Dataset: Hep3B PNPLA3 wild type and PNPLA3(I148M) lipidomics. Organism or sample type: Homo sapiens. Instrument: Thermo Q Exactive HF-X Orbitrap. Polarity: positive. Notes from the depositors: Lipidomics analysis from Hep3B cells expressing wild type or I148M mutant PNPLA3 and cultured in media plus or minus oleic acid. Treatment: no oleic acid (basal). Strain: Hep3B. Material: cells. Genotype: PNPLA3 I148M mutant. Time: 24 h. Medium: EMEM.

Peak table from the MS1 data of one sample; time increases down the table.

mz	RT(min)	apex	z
552.5713	15.28	2.4e6	1
689.5875	15.28	1.6e6	1
807.6069	15.28	6.4e5	-
719.5599	15.30	5.0e5	-
808.6668	15.30	4.9e5	1
826.6804	15.31	1.4e6	1
846.5980	15.31	4.9e5	1
830.6525	15.33	5.6e5	-
688.5873	15.34	2.8e6	-
693.5431	15.34	2.6e6	1
709.5174	15.34	1.0e6	1
825.6872	15.34	9.0e5	-
822.6000	15.36	1.6e6	1
775.6599	15.36	1.1e6	-
749.6064	15.41	6.9e5	1
744.6479	15.41	6.9e5	-
747.6652	15.41	6.4e5	-
798.6369	15.41	5.1e5	-
774.6567	15.44	4.1e6	-
1005.8562	15.44	1.1e6	1
685.5177	15.44	6.5e5	1
1134.7874	15.46	3.4e6	1
1151.8136	15.46	8.6e5	1
670.5464	15.46	7.6e5	1
946.7190	15.46	7.0e5	1
1156.7700	15.46	6.3e5	1
642.5793	15.47	2.4e6	1
602.5872	15.47	1.9e6	1
1325.8666	15.47	1.4e6	1
664.5875	15.47	1.2e6	-
1342.8934	15.47	7.3e5	1
664.6362	15.47	6.5e5	-
1347.8492	15.47	5.5e5	1
866.6631	15.49	3.3e6	1
620.5977	15.49	2.3e6	1
772.6204	15.49	1.6e6	-
870.6223	15.49	7.7e5	1
369.3514	15.49	6.7e5	-
634.6132	15.50	6.0e5	1
832.6080	15.52	5.7e5	-
1029.9248	15.52	5.0e5	-
724.6047	15.53	2.3e6	-
707.6058	15.53	1.9e6	-
600.5699	15.53	1.5e6	1
622.6259	15.53	8.0e5	1
868.6698	15.53	5.8e5	-
605.5117	15.53	5.7e5	1
603.5348	15.53	4.8e5	1
660.5066	15.55	4.8e5	-
576.5715	15.56	4.0e6	1
594.5820	15.56	3.7e6	1
643.5272	15.56	3.5e6	1
616.5640	15.56	3.2e6	1
638.5720	15.56	2.4e6	1
933.2701	15.56	2.0e6	1
638.6192	15.56	7.7e5	1
647.4588	15.58	1.4e6	-
1027.9125	15.58	1.2e6	-
1028.9172	15.63	1.0e6	-
1148.8022	15.63	6.9e5	1
648.4618	15.63	5.6e5	-
1110.7873	15.64	7.4e5	1
669.6290	15.66	5.9e6	1
686.6561	15.66	4.3e6	1
713.6661	15.66	2.2e6	1
874.6301	15.66	7.9e5	1
742.6823	15.66	6.6e5	-
743.6799	15.66	6.5e5	-
730.6882	15.66	6.4e5	1
972.7335	15.66	5.9e5	1
692.6152	15.66	5.6e5	-
690.6504	15.67	3.7e6	1
822.6364	15.67	1.9e6	1
684.5695	15.67	1.5e6	1
771.6378	15.67	7.2e5	-
1314.2006	15.67	5.7e5	1
832.6623	15.69	3.6e6	1
649.6601	15.69	2.1e6	1
608.5977	15.69	6.9e5	-
792.6710	15.70	2.1e6	1
617.5673	15.70	1.0e6	-
821.6500	15.72	6.5e5	-
386.3416	15.72	5.3e5	-
688.6632	15.72	4.9e5	-
848.6528	15.73	3.4e6	1
729.6902	15.73	6.7e5	-
903.6530	15.75	1.1e6	1
798.5993	15.75	8.0e5	1
916.6771	15.75	7.2e5	1
748.6211	15.76	3.2e6	-
852.6409	15.76	1.2e6	1
821.5260	15.76	6.7e5	-
807.9336	15.76	6.6e5	-
813.5428	15.76	5.7e5	-
817.6961	15.78	1.3e6	1
806.9428	15.78	1.3e6	-
820.5101	15.78	1.3e6	-
688.5861	15.78	1.2e6	1
814.6193	15.78	9.8e5	-
814.5958	15.78	7.9e5	-
571.4609	15.78	7.2e5	-
693.5418	15.78	7.1e5	1
857.7209	15.78	5.1e5	1
836.1681	15.78	5.1e5	-
971.6411	15.79	7.7e5	1
897.6352	15.79	7.7e5	1
426.3192	15.79	6.3e5	2
203.4173	15.79	5.7e5	-
749.6242	15.81	1.6e6	1
939.8473	15.81	1.5e6	1
796.5838	15.81	1.2e6	-
600.4678	15.81	1.1e6	-
633.5801	15.81	9.8e5	1
814.7591	15.81	8.3e5	-
446.8325	15.81	5.4e5	-
854.6612	15.81	4.8e5	1
800.6161	15.82	6.3e6	1
1148.7881	15.82	6.8e5	1
626.5718	15.84	1.0e6	-
632.5308	15.84	6.9e5	-
1355.8774	15.85	1.5e6	1
1382.9248	15.85	1.5e6	1
1139.8124	15.85	1.4e6	1
658.5509	15.85	1.3e6	1
657.5436	15.85	1.2e6	-
1144.7699	15.85	1.0e6	1
1387.8784	15.85	7.0e5	1
1372.9036	15.85	6.5e5	1
618.6184	15.85	5.1e5	-
664.5873	15.87	5.4e6	-
669.5427	15.87	5.2e6	1
848.6156	15.87	4.1e6	1
664.6352	15.87	2.4e6	-
1365.8980	15.87	2.0e6	1
748.5841	15.87	1.9e6	1
605.5113	15.87	1.8e6	1
685.5168	15.87	1.6e6	1
652.5874	15.87	1.2e6	1
1225.1025	15.87	8.7e5	1
647.5606	15.87	8.1e5	1
313.2735	15.87	6.3e5	-
795.6728	15.87	6.1e5	-
621.4856	15.87	6.0e5	-
363.2890	15.87	5.9e5	-
214.3661	15.87	5.5e5	-
766.6552	15.88	4.1e6	1
600.5562	15.88	8.8e5	-
339.2893	15.88	6.8e5	-
341.3050	15.88	6.1e5	-
214.3694	15.88	5.8e5	-
327.2892	15.88	5.6e5	-
1290.1366	15.88	5.1e5	-
1208.8076	15.88	4.8e5	-
806.6477	15.90	4.8e6	1
690.6030	15.90	2.2e6	1
695.5585	15.90	1.6e6	1
631.5271	15.90	1.4e6	-
1154.8138	15.90	8.8e5	1
647.5013	15.90	5.1e5	1
1214.0497	15.90	4.8e5	-
1178.8134	15.91	3.3e6	1
872.6402	15.91	1.3e6	-
711.5317	15.91	6.2e5	-
716.6187	15.93	1.7e6	-
721.5746	15.93	1.1e6	1
850.6308	15.94	4.4e6	1
717.6166	15.94	1.3e6	1
737.5473	15.94	5.1e5	-
873.6425	15.96	5.9e5	-
843.6663	15.97	5.0e6	-
824.6523	15.97	4.0e6	1
840.7019	15.97	1.2e6	-
797.5865	15.97	7.3e5	-
986.8849	15.97	6.5e5	-
791.6792	15.97	5.7e5	-
871.6230	15.97	4.9e5	-
877.6396	16.00	6.0e5	1
839.7001	16.02	2.1e6	-
890.6638	16.02	5.8e5	-
844.6692	16.05	1.6e6	1
787.5829	16.05	8.5e5	-
781.2498	16.05	7.0e5	-
794.1691	16.05	6.4e5	-
920.6368	16.05	4.8e5	-
806.6058	16.06	6.7e5	1
790.6775	16.08	3.9e6	-
839.6331	16.08	1.3e6	-
850.6688	16.09	2.3e6	1
658.5963	16.09	1.0e6	-
661.6123	16.09	4.9e5	-
892.6788	16.11	2.6e6	-
246.1012	16.11	1.2e6	-
787.7372	16.11	8.3e5	1
894.6847	16.11	5.8e5	-
593.5978	16.12	5.6e6	1
1356.9093	16.12	5.5e6	1
846.6223	16.12	4.8e6	1
656.5950	16.12	4.0e6	-
634.6131	16.12	4.0e6	1
1361.8643	16.12	3.3e6	1
